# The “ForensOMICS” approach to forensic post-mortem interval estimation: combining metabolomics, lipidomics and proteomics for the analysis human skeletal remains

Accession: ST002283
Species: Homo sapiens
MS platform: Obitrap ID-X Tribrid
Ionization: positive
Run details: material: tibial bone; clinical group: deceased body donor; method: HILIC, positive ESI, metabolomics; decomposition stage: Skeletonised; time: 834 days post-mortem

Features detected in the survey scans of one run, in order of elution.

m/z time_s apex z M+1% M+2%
214.1180 232 1.0e5 - - -
113.1069 232 9.7e4 - - -
415.2657 232 9.2e4 - - -
508.9931 232 6.7e4 - - -
229.1176 233 1.0e5 - - -
666.4210 233 6.4e4 - - -
813.5708 233 3.1e5 - - -
756.0305 233 3.0e5 1 21 -
506.2595 233 2.8e5 1 27 -
557.9133 233 2.7e5 - - -
777.5420 233 2.6e5 2 86 -
835.5835 233 2.3e5 2 110 -
523.3340 233 1.8e5 - - -
592.4180 233 1.8e5 - - -
353.1812 233 1.8e5 - - -
577.3654 233 1.6e5 - - -
643.9058 233 1.5e5 - - -
621.7681 233 1.4e5 - - -
621.8928 233 1.4e5 - - -
242.1491 233 1.3e5 - - -
800.0562 233 1.3e5 2 64 -
696.4357 233 1.3e5 - - -
756.5321 233 1.3e5 2 49 -
753.4698 233 1.3e5 1 36 -
528.4047 233 1.2e5 - - -
438.3781 233 1.2e5 - - -
479.3085 233 1.2e5 - - -
567.0256 233 1.2e5 - - -
581.7008 233 1.2e5 - - -
660.9842 233 1.2e5 - - -
721.5048 233 1.2e5 - - -
749.0362 233 1.1e5 - - -
254.1491 233 9.3e4 - - -
296.1225 233 8.7e4 - - -
236.1001 233 8.7e4 - - -
426.2342 233 8.2e4 - - -
477.2426 233 7.9e4 - - -
480.4248 233 7.5e4 - - -
923.6354 233 7.4e4 2 79 -
341.1812 233 7.4e4 - - -
611.0516 233 7.3e4 3 88 -
877.6626 233 7.2e4 - - -
365.1795 233 7.0e4 - - -
612.4245 233 6.9e4 - - -
178.1220 233 6.7e4 - - -
921.6873 233 6.5e4 - - -
345.2308 233 6.5e4 - - -
597.0454 233 6.4e4 - - -
174.0868 234 3.5e5 - - -
266.1104 234 2.8e5 - - -
491.3730 234 2.7e5 - - -
770.5477 234 2.6e5 - - -
594.4434 234 2.6e5 - - -
602.4412 234 2.5e5 - - -
904.6900 234 2.4e5 - - -
860.6642 234 2.3e5 - - -
858.0976 234 2.2e5 - - -
548.7263 234 2.1e5 3 62 -
290.1590 234 2.0e5 - - -
550.4176 234 1.9e5 - - -
563.0668 234 1.9e5 - - -
684.5600 234 1.9e5 1 29 -
599.3781 234 1.9e5 - - -
709.4435 234 1.8e5 2 87 -
652.4098 234 1.8e5 1 35 -
734.5191 234 1.7e5 - - -
537.6748 234 1.7e5 - - -
309.1527 234 1.7e5 - - -
270.1440 234 1.6e5 - - -
992.7423 234 1.6e5 1 64 -
879.6088 234 1.5e5 2 108 -
821.5679 234 1.5e5 1 45 -
687.9317 234 1.5e5 2 44 -
455.2607 234 1.4e5 - - -
493.6493 234 1.4e5 3 85 -
533.7164 234 1.3e5 - - -
524.7071 234 1.3e5 - - -
797.9972 234 1.3e5 - - -
554.0578 234 1.3e5 - - -
526.4300 234 1.3e5 - - -
343.1969 234 1.2e5 - - -
843.5795 234 1.2e5 1 61 -
744.5814 234 1.2e5 1 33 -
125.1069 234 1.1e5 - - -
371.2272 234 1.1e5 - - -
583.0739 234 1.0e5 3 132 -
773.6157 234 1.0e5 - - -
252.1334 234 1.0e5 - - -
284.1232 234 1.0e5 - - -
949.7196 234 1.0e5 - - -
775.9835 234 1.0e5 2 58 -
539.0482 234 9.9e4 - - -
622.4391 234 9.9e4 - - -
902.1235 234 9.9e4 - - -
496.4198 234 9.7e4 - - -
514.3892 234 9.6e4 - - -
722.5078 234 9.6e4 - - -
287.1706 234 9.4e4 - - -
394.3519 234 9.3e4 - - -
511.3260 234 9.2e4 - - -
700.5552 234 9.1e4 - - -
428.2611 234 9.1e4 - - -
594.9453 234 8.8e4 - - -
865.5932 234 8.8e4 - - -
489.3135 234 8.4e4 - - -
540.4451 234 7.9e4 - - -
185.0915 234 7.8e4 - - -
553.0197 234 7.8e4 - - -
411.2231 234 7.7e4 - - -
555.8535 234 7.1e4 - - -
301.1495 234 7.1e4 - - -
524.4504 234 7.1e4 - - -
338.1813 234 7.0e4 - - -
651.1193 234 6.7e4 - - -
732.4573 234 6.7e4 - - -
334.2216 234 6.7e4 - - -
888.1090 234 6.6e4 - - -
352.1973 234 6.6e4 - - -
304.1281 234 6.5e4 - - -
760.4609 234 6.4e4 - - -
312.1408 235 1.4e5 - - -
248.0999 235 8.0e4 - - -
684.3906 235 7.4e4 - - -
146.1171 235 1.9e5 - - -
182.0918 235 1.6e5 - - -
483.8771 235 7.8e4 - - -
157.0967 235 6.9e4 - - -
200.1024 236 3.7e5 - - -
183.0758 236 3.6e5 - - -
172.1075 236 3.5e5 - - -
421.1688 236 2.8e5 - - -
399.1868 236 2.2e5 - - -
138.1021 236 1.8e5 - - -
155.0810 236 1.5e5 - - -
245.0946 236 1.3e5 - - -
245.1600 236 1.1e5 - - -
563.7356 236 1.0e5 - - -
251.0995 236 9.7e4 - - -
666.1297 236 8.5e4 - - -
484.2393 236 8.4e4 - - -
337.1474 236 7.5e4 - - -
555.3123 236 7.4e4 - - -
506.2209 236 7.1e4 - - -
298.1388 237 1.7e5 - - -
327.1653 237 3.8e5 1 18 -
366.1746 237 3.7e5 1 18 -
130.0857 237 1.9e5 - - -
121.0392 237 1.3e5 - - -
123.0912 237 1.3e5 - - -
378.1766 238 2.6e5 1 17 -
228.1336 238 2.6e5 1 14 -
396.2235 238 2.0e5 - - -
344.1923 238 1.7e5 - - -
300.1909 238 1.2e5 - - -
418.2057 238 1.0e5 - - -
356.1921 238 7.5e4 - - -
250.1155 238 1.1e5 - - -
418.1693 238 8.4e4 - - -
280.1263 238 7.4e4 - - -
436.2162 239 6.8e4 - - -
210.0843 239 6.4e4 - - -
108.0804 240 1.2e5 - - -
199.1072 240 6.9e4 - - -
226.0680 241 1.6e5 - - -
131.0811 241 9.4e4 - - -
764.5473 241 8.5e4 - - -
103.0992 242 1.8e5 - - -
101.0592 243 2.5e5 - - -
280.0895 243 1.0e5 - - -
382.2084 243 9.8e4 - - -
258.1077 243 7.5e4 - - -
294.2461 243 6.8e4 - - -
114.0542 244 1.5e5 - - -
694.3179 244 6.3e4 - - -
120.0804 244 2.8e5 - - -
622.1028 244 1.0e5 - - -
173.4622 244 9.8e4 - - -
203.1384 245 3.3e5 1 14 -
141.1130 245 2.0e5 - - -
102.1052 245 1.6e5 - - -
775.4828 245 1.2e5 1 32 -
820.0107 245 1.0e5 - - -
482.2605 245 8.6e4 - - -
423.2747 245 7.6e4 - - -
153.0630 245 3.6e5 - - -
158.0243 245 1.9e5 - - -
144.1127 247 2.6e5 - - -
112.0865 247 1.5e5 - - -
644.4076 247 7.0e4 - - -
160.6803 247 3.2e5 - - -
159.5378 247 3.0e5 - - -
143.0810 247 1.8e5 - - -
577.8668 247 1.2e5 2 42 -
467.3007 247 1.1e5 - - -
309.2260 247 1.1e5 - - -
332.3304 247 8.8e4 - - -
493.6495 248 1.4e5 3 71 -
567.3605 248 1.1e5 - - -
229.0811 248 1.1e5 - - -
478.9739 248 1.0e5 - - -
198.1231 248 8.4e4 - - -
268.0896 248 1.9e5 - - -
160.6833 248 1.2e5 - - -
524.3725 248 9.5e4 3 99 -
299.1705 248 9.2e4 - - -
789.6102 248 6.5e4 - - -
511.8279 248 6.4e4 - - -
232.1536 249 1.8e5 - - -
592.7524 249 1.6e5 - - -
246.1077 249 1.1e5 - - -
160.1220 249 8.3e4 - - -
800.5576 249 7.3e4 - - -
290.1588 249 6.9e4 - - -
548.3919 249 3.0e5 - - -
226.1179 249 3.0e5 - - -
326.3772 249 2.8e5 1 20 -
328.1968 249 2.1e5 - - -
508.6584 249 1.9e5 - - -
712.5059 249 1.8e5 - - -
753.4695 249 1.6e5 - - -
252.1335 249 1.5e5 - - -
384.2237 249 1.5e5 - - -
832.6329 249 1.3e5 - - -
213.1703 249 1.2e5 - - -
363.1654 249 1.2e5 - - -
343.2332 249 1.1e5 - - -
300.1544 249 1.1e5 - - -
844.0827 249 1.0e5 - - -
793.0613 249 1.0e5 - - -
583.4086 249 1.0e5 - - -
147.0872 249 9.4e4 - - -
598.0841 249 9.0e4 - - -
570.4560 249 8.9e4 - - -
467.2240 249 8.5e4 - - -
921.6887 249 8.4e4 - - -
514.3339 249 7.0e4 - - -
170.0918 250 1.7e5 - - -
311.1704 250 1.4e5 - - -
428.2493 250 1.2e5 - - -
346.1390 250 9.4e4 - - -
125.0705 250 7.6e4 - - -
385.1479 251 9.1e4 - - -
153.0655 251 8.5e4 - - -
441.2448 252 1.7e5 1 21 -
150.0578 252 1.3e5 - - -
424.2183 252 1.2e5 - - -
385.2077 252 7.6e4 - - -
133.0313 252 3.1e5 - - -
113.1069 252 2.7e5 - - -
279.1559 252 1.2e5 - - -
463.2270 253 6.8e4 - - -
154.0970 253 2.4e5 - - -
156.0763 254 2.8e5 - - -
158.1283 254 2.6e5 - - -
778.0436 254 2.6e5 - - -
668.4804 254 2.2e5 - - -
857.5961 254 2.2e5 - - -
607.4277 254 2.2e5 - - -
275.1018 254 2.1e5 - - -
709.4434 254 2.1e5 - - -
646.4671 254 2.0e5 - - -
756.5324 254 1.9e5 - - -
836.5863 254 1.8e5 - - -
753.4691 254 1.8e5 1 31 -
173.4615 254 1.7e5 - - -
624.4540 254 1.7e5 - - -
110.0596 254 1.6e5 - - -
300.2012 254 1.6e5 - - -
567.0255 254 1.6e5 3 89 -
866.0954 254 1.5e5 - - -
636.7780 254 1.5e5 - - -
467.2602 254 1.5e5 1 24 -
843.5802 254 1.4e5 1 33 -
643.9058 254 1.4e5 - - -
482.4041 254 1.4e5 - - -
533.3392 254 1.4e5 - - -
135.0912 254 1.3e5 - - -
949.7194 254 1.3e5 - - -
553.0189 254 1.3e5 - - -
247.1071 254 1.2e5 - - -
356.1920 254 1.2e5 - - -
315.1653 254 1.2e5 - - -
581.7007 254 1.2e5 - - -
156.1127 254 1.1e5 - - -
337.1476 254 1.1e5 - - -
371.2270 254 1.1e5 - - -
139.0473 254 1.1e5 - - -
393.1882 254 1.0e5 - - -
141.1017 254 9.7e4 - - -
538.3433 254 9.5e4 - - -
332.3301 254 9.4e4 - - -
690.9945 254 9.2e4 - - -
464.4298 254 8.6e4 - - -
415.1696 254 8.5e4 - - -
322.1365 254 7.9e4 - - -
486.3023 254 7.7e4 - - -
157.0603 254 7.2e4 - - -
377.3258 254 6.9e4 - - -
653.4112 254 6.9e4 - - -
583.2493 254 6.7e4 - - -
293.1303 254 6.7e4 - - -
760.4614 254 6.6e4 - - -
103.9552 254 6.3e4 - - -
329.1809 255 1.4e5 - - -
489.2421 255 1.3e5 1 26 -
721.5049 255 6.7e4 - - -
669.3224 255 3.0e5 1 34 -
312.1544 255 2.3e5 1 15 -
378.1746 255 1.4e5 - - -
286.1389 255 7.0e4 - - -
351.1634 256 2.0e5 1 22 -
343.1969 256 8.3e4 - - -
152.0813 256 8.0e4 - - -
165.1017 256 6.6e4 - - -
365.1795 256 9.9e4 - - -
272.1232 256 6.7e4 - - -
266.1105 257 7.4e4 - - -
151.0497 257 7.1e4 - - -
325.1480 257 6.8e4 - - -
244.1284 257 6.6e4 - - -
158.0919 257 1.4e5 - - -
194.1170 258 1.3e5 - - -
238.1178 258 1.3e5 - - -
455.2606 258 8.8e4 - - -
414.2339 258 7.8e4 - - -
241.1288 258 6.8e4 - - -
114.1021 259 2.5e5 - - -
184.1074 259 1.3e5 - - -
539.3825 259 9.8e4 3 52 -
278.1103 259 9.5e4 - - -
477.2423 259 9.2e4 - - -
294.1052 259 8.4e4 - - -
240.0948 259 7.9e4 - - -
284.1596 259 7.6e4 - - -
440.2496 259 7.0e4 - - -
209.1389 259 6.5e4 - - -
567.6943 259 6.5e4 - - -
236.0999 259 1.3e5 - - -
252.0948 259 9.9e4 - - -
115.0862 259 8.1e4 - - -
214.1180 260 8.3e4 - - -
311.1338 260 7.0e4 - - -
111.0913 261 1.5e5 - - -
166.0857 262 1.2e5 - - -
281.1235 262 1.2e5 - - -
236.1274 262 1.1e5 - - -
532.2390 262 7.2e4 - - -
184.0962 262 6.8e4 - - -
136.0752 262 6.5e4 - - -
252.1084 263 6.9e4 - - -
132.1015 264 2.1e5 - - -
115.0749 265 1.7e5 - - -
100.0866 265 1.3e5 - - -
307.1368 265 2.7e5 - - -
158.0919 265 2.1e5 - - -
384.2352 265 1.7e5 1 13 -
371.1922 265 1.5e5 1 34 -
156.1127 265 8.5e4 - - -
836.0846 266 3.0e5 - - -
285.1548 266 2.9e5 1 9 -
643.9058 266 1.8e5 - - -
268.1284 266 1.7e5 - - -
762.5310 266 1.7e5 1 61 -
920.6852 266 1.6e5 1 47 -
880.1113 266 1.5e5 - - -
709.9452 266 1.4e5 - - -
208.1074 266 1.4e5 - - -
993.7457 266 1.3e5 - - -
621.7686 266 1.3e5 - - -
753.9707 266 1.3e5 - - -
901.6221 266 1.3e5 1 26 -
459.0844 266 1.2e5 - - -
242.1128 266 1.2e5 - - -
820.0099 266 1.1e5 - - -
843.5810 266 1.1e5 1 38 -
877.6622 266 1.0e5 - - -
363.1654 266 9.0e4 - - -
393.2095 266 8.6e4 - - -
688.4332 266 8.2e4 - - -
329.2538 266 8.1e4 - - -
523.0455 266 8.0e4 - - -
594.9446 266 8.0e4 - - -
428.3336 266 7.9e4 - - -
412.2185 266 7.5e4 - - -
211.1071 266 7.1e4 - - -
848.5134 266 6.8e4 - - -
349.1828 266 6.8e4 - - -
732.4589 266 6.4e4 - - -
155.0810 267 1.1e5 - - -
172.1075 267 7.5e4 - - -
126.0658 267 2.1e5 - - -
173.4592 267 1.1e5 - - -
562.4810 267 9.5e4 - - -
238.0581 267 9.4e4 - - -
238.1178 267 8.3e4 - - -
245.1601 267 7.8e4 - - -
128.0814 268 1.1e5 - - -
350.1804 268 6.6e4 - - -
369.1766 268 7.3e4 - - -
286.1753 269 1.7e5 1 17 -
